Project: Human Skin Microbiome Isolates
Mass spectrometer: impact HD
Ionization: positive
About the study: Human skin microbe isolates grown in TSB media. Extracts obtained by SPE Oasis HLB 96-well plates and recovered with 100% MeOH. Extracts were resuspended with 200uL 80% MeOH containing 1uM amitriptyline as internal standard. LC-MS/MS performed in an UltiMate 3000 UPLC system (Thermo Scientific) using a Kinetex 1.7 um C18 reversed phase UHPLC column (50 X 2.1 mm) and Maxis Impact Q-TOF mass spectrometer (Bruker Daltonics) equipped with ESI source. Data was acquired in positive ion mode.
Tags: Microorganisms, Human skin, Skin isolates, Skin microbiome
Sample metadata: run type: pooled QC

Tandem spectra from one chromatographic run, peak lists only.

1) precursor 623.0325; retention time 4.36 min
623.031:100 540.004:99 477.985:39 558.015:33 393.964:24 475.990:23 455.983:22 413.970:17 415.966:16 331.944:14 541.007:12 351.952:10 289.931:8 457.979:7 269.924:5 353.947:5 373.958:5 125.966:5 291.927:5 478.983:5 290.915:5 395.959:4 329.947:4 287.934:4 352.937:4 559.017:4 274.919:4 333.940:4

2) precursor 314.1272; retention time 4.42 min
268.083:100 269.087:16 212.090:11 184.092:6 286.095:6 213.093:3 270.090:2

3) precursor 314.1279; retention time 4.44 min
268.083:100 269.087:13 212.089:12 184.093:7 286.094:6

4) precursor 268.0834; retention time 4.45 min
268.083:100 184.092:96 212.090:67 213.093:10 130.976:10 185.097:9 148.989:8 196.092:7 98.946:4

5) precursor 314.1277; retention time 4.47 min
268.083:100 212.089:14 269.086:11 184.092:7 286.096:5

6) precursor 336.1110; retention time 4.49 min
336.111:100 308.077:11 130.976:4 98.947:3 309.080:3 148.988:2

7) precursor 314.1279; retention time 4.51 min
268.083:100 95.056:16 256.249:15 212.090:11 184.091:9 130.976:8 87.016:7 102.063:7 109.072:6 271.081:5 187.007:5 88.046:4

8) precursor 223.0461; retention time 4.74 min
208.994:100 190.982:74 207.014:63 209.994:13 191.983:12 169.013:11 208.015:9 73.015:8 151.001:8 196.956:7 210.994:7 192.979:6 132.989:6 214.968:4 189.002:4 194.979:4 170.994:3 198.970:3 154.996:3 167.034:3 178.945:3 152.984:2 118.971:2 130.974:2 74.993:2 170.015:2

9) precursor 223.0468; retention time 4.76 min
208.994:100 190.982:74 207.014:54 209.994:15 191.982:10 208.016:10 151.001:8 169.014:7 196.957:7 210.990:7 73.014:6 214.969:6 189.003:6 132.988:5 192.980:5 164.963:3 180.962:3 162.949:3 194.978:3 178.944:3 91.028:2 170.994:2 149.022:2 198.974:2

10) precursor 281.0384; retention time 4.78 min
266.985:100 265.004:49 248.974:30 281.039:29 225.027:18 267.987:14 130.977:13 73.013:12 268.983:9 226.031:7 91.026:5 204.998:5 98.946:5 249.973:4 266.005:4 279.083:4 208.995:3

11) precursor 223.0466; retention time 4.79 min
208.994:100 190.982:70 207.015:56 209.993:12 191.982:10 151.001:10 208.015:9 210.992:9 169.013:8 192.979:6 196.956:5 73.014:5 132.988:5 189.003:4 214.968:4 162.949:4 178.945:3 194.976:3 118.972:3 164.964:3 132.938:3 170.992:2 198.975:2

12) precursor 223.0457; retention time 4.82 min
208.994:100 190.982:53 207.015:47 209.995:10 130.978:10 191.983:10 151.001:8 118.971:6 196.957:5 210.990:5 208.016:5 194.976:5 162.948:4 116.991:4 132.990:3 169.015:3

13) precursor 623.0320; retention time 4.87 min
540.004:100 623.031:95 477.986:43 558.015:34 393.963:28 475.990:26 455.983:23 413.971:17 331.944:16 415.966:14 541.006:11 351.952:11 289.931:9 457.978:7 287.936:6 333.940:6 373.956:5 290.916:5 353.947:5 291.927:5 395.960:5 311.938:5 125.966:5 269.924:5 478.987:4 329.948:4 411.974:4 352.937:4

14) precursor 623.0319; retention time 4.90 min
540.004:100 623.032:95 477.986:39 558.015:33 393.964:26 475.990:25 455.983:19 413.970:15 415.966:13 331.944:12 541.007:11 351.952:9 289.932:8 457.979:7 290.915:5 269.924:5 353.947:5 287.936:5 478.984:5 395.961:5 291.926:5 373.957:4 329.949:4 349.955:4 274.919:4 559.018:4 352.935:4 391.968:4

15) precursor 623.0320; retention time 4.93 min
623.031:100 540.004:98 477.986:40 558.014:33 475.989:26 393.964:23 455.982:20 413.971:16 331.944:14 415.966:14 541.008:9 351.951:9 289.932:9 457.978:6 269.924:6 290.914:5 353.947:5 287.936:5 311.937:5 329.949:5 291.928:5 373.956:4 478.987:4 125.966:4 333.940:4 391.967:4 309.942:4 349.954:4

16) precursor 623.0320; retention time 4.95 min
540.004:100 623.031:99 477.985:41 558.014:33 393.964:25 475.989:24 455.983:21 413.970:16 415.967:16 331.943:15 541.007:11 351.951:10 289.931:10 457.979:8 269.924:6 290.915:6 395.960:5 353.946:5 287.935:5 329.948:5 373.957:5 125.966:5 291.927:4 311.937:4 559.018:4 478.984:4 349.954:4 309.941:4

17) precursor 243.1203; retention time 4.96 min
98.947:100 116.959:38 120.057:19 154.051:17 130.976:8 134.972:7 91.024:5 98.031:5 102.941:5

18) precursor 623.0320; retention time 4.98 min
623.032:100 540.004:95 477.986:39 558.014:32 475.989:23 393.964:23 455.983:20 413.970:16 415.966:15 331.944:13 541.006:10 351.951:9 289.931:7 269.924:6 395.961:5 290.915:5 353.947:5 457.979:5 287.935:4 125.966:4 373.956:4 291.926:4 329.949:4 274.919:4 309.941:4 371.960:4 333.939:4 478.983:4

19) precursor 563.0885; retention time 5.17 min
563.089:100 148.991:4

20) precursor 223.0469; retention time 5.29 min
208.994:100 190.982:61 207.014:60 208.015:11 209.995:11 191.980:9 169.013:9 210.991:8 196.957:7 192.980:5 73.015:5 151.003:5 164.963:4 189.002:4 214.968:3 162.948:3 194.975:3 132.989:2 178.943:2 136.985:2

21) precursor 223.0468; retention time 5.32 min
208.994:100 190.982:77 207.015:65 209.994:15 151.001:9 210.990:8 191.984:7 208.015:7 196.957:6 192.979:6 132.989:5 214.969:5 189.002:4 73.015:4 169.013:4 178.943:4 180.956:3 194.977:3 118.971:3 164.963:2 152.006:2

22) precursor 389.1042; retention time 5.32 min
225.027:100 223.047:38 299.050:32 207.015:28 226.028:18 281.038:14 149.022:12 227.022:10 167.034:8 300.051:7 283.019:6 224.048:6 301.047:4 208.015:4 266.986:3 284.999:3 208.995:3 282.039:3 209.009:3 265.008:2

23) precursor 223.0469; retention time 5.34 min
208.994:100 190.981:75 207.014:62 191.983:13 208.016:12 209.993:11 169.016:10 132.988:9 189.000:8 151.001:8 210.988:6 196.957:5 192.979:4 178.945:4 176.966:4 190.007:4 73.013:4 164.963:4 194.978:3 214.970:3 91.027:3 180.959:3 167.032:2

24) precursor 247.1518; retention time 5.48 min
124.061:100 120.055:15 148.064:13 165.093:12 154.054:11 130.976:10 107.032:5

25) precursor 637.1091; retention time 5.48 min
637.109:100 621.153:8 333.072:3

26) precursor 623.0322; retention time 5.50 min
540.004:100 623.032:97 477.985:39 558.014:31 475.990:25 393.963:24 455.983:20 413.971:18 415.967:14 331.944:14 351.950:11 289.932:10 541.007:10 457.978:6 287.936:6 269.923:6 373.955:6 290.916:6 353.946:5 395.961:5 311.937:5 352.936:5 125.966:5 291.927:4 559.018:4 391.966:4 329.948:4 411.973:4

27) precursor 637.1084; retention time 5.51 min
637.107:100 214.951:5 621.141:3

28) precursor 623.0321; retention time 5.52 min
540.004:100 623.032:99 477.986:40 558.015:34 393.963:26 475.989:24 455.983:24 413.971:18 331.944:15 415.967:14 541.008:12 351.951:10 289.931:9 457.978:6 329.948:6 125.966:6 269.923:6 333.940:5 353.946:5 290.916:5 352.935:5 287.936:5 373.956:5 309.942:5 291.928:4 395.962:4 559.019:4 391.969:4

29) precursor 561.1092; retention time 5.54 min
561.106:100 559.133:3

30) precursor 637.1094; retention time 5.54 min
637.108:100 621.154:6

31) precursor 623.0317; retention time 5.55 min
540.004:100 623.032:95 477.985:41 558.015:35 393.963:27 475.989:25 455.983:22 415.965:16 331.944:16 413.969:15 541.006:11 289.931:10 351.951:9 457.977:6 290.914:6 353.947:5 329.949:5 311.936:5 287.935:5 395.958:5 269.923:5 373.955:4 478.984:4 291.927:4 125.966:4 333.940:4 371.962:4 352.936:4

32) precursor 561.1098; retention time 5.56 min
561.109:100 559.127:3 544.096:2 226.029:2

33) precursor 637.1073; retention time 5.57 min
637.108:100 214.955:5 311.281:4 619.085:4 621.152:4 620.103:4 228.967:3

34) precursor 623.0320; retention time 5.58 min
540.003:100 623.031:100 477.985:43 558.015:33 393.964:26 455.983:24 475.990:23 413.970:16 331.943:15 415.966:14 351.951:11 541.007:11 289.931:9 457.977:8 269.923:6 333.938:5 353.948:5 311.936:5 291.925:5 290.916:5 287.936:5 309.943:5 329.948:4 395.959:4 478.986:4 125.966:4 349.955:4 373.957:4

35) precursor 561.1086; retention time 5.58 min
561.109:100 559.131:8 543.100:4 559.512:2 224.046:2 519.259:2

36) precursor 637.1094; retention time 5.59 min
637.108:100 635.421:3 228.965:3 619.100:2 635.129:2

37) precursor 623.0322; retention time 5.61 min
623.032:100 540.004:99 477.986:36 558.015:33 393.964:23 475.990:22 455.982:21 413.971:15 415.966:14 331.945:13 541.006:10 351.952:10 289.930:9 457.979:6 290.915:6 353.945:6 269.923:6 311.937:5 395.959:5 333.939:4 287.935:4 329.947:4 291.927:4 125.966:4 559.021:4 373.958:4

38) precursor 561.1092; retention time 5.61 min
561.109:100 559.124:6 519.249:5 559.506:3 559.279:3 299.051:2

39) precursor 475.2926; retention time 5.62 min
251.032:100 307.098:92 363.163:56 308.102:25 364.166:17 252.035:14 419.233:3 420.233:3 473.339:3 365.170:3 309.104:3 174.996:2 253.036:2

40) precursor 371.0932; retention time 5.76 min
284.996:100 266.985:57 299.050:40 268.965:29 283.018:20 73.015:17 285.996:15 286.996:15 281.037:12 149.020:12 300.048:11 250.953:10 267.987:8 269.964:8 225.025:7 167.033:5 91.026:5 151.000:5 301.049:5 265.002:5 284.020:5 355.065:4 303.010:4 282.038:4 169.014:3 287.996:3 270.954:3 147.043:2

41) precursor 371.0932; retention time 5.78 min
284.997:100 266.986:53 268.966:36 299.050:34 73.015:25 285.997:21 283.018:18 281.037:16 286.995:12 149.022:11 300.051:10 250.953:9 267.988:9 167.033:8 269.968:8 303.007:8 91.027:8 270.964:7 225.026:7 169.015:6 265.006:6 301.051:5 284.020:5 74.016:4 355.059:4 282.040:4 151.001:3 287.992:3

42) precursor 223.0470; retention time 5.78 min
208.994:100 190.982:67 207.014:62 209.995:12 191.984:10 208.016:10 210.991:8 196.957:8 169.013:7 189.002:5 151.001:5 192.978:5 180.960:4 194.979:3 132.988:3 162.947:3 198.973:3 164.964:2 73.013:2 214.969:2 212.989:2

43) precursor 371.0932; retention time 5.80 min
284.997:100 266.986:55 299.049:44 268.965:39 73.014:32 285.996:21 281.038:17 283.017:17 286.995:14 149.022:14 300.049:10 167.034:10 91.027:10 267.988:10 269.965:8 303.009:8 169.013:6 355.059:6 250.955:5 225.028:5 301.047:5 270.962:5 284.019:4 147.043:4 265.005:4 151.001:3 282.041:3 266.007:3

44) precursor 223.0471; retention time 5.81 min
208.994:100 190.981:64 207.014:60 209.995:15 191.981:12 210.992:8 151.001:8 169.014:8 196.957:7 208.014:7 164.964:6 73.014:6 192.981:5 132.989:4 189.002:4 180.962:3 214.968:3 136.985:3 198.972:2 162.948:2 194.973:2

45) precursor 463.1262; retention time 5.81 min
225.027:100 299.050:99 223.047:57 281.038:40 300.051:27 207.015:27 226.027:21 284.998:16 301.049:14 282.039:12 224.048:11 227.022:11 283.022:10 355.061:8 149.022:8 266.986:8 167.034:7 208.015:5 265.006:5 297.071:4 285.998:4 73.014:4 284.020:3 209.008:3 356.062:2 302.049:2 208.998:2 267.986:2

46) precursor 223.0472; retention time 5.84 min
208.994:100 190.980:61 207.015:34 208.015:18 194.975:13 209.991:11 196.956:10 210.987:7 197.956:7

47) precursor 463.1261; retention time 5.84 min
225.027:100 299.050:96 223.047:54 281.038:34 300.050:29 226.028:23 207.014:23 284.996:17 301.048:12 283.021:12 227.022:12 224.049:12 282.039:10 355.061:10 149.022:9 266.985:6 167.034:6 208.015:5 359.021:4 265.009:4 209.013:3 285.995:3 284.023:3 302.051:3 73.013:3 297.069:2 356.059:2 267.987:2

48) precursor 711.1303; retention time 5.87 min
711.129:100 519.256:4

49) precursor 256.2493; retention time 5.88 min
256.250:100 88.046:20 102.062:12 116.080:5 74.027:4 71.017:3 130.095:3 86.065:3 85.032:3

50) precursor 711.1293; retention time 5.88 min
711.127:100 228.969:4 519.243:2

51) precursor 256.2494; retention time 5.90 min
256.248:100 88.045:16 102.063:14 74.027:8 83.052:3 111.053:3
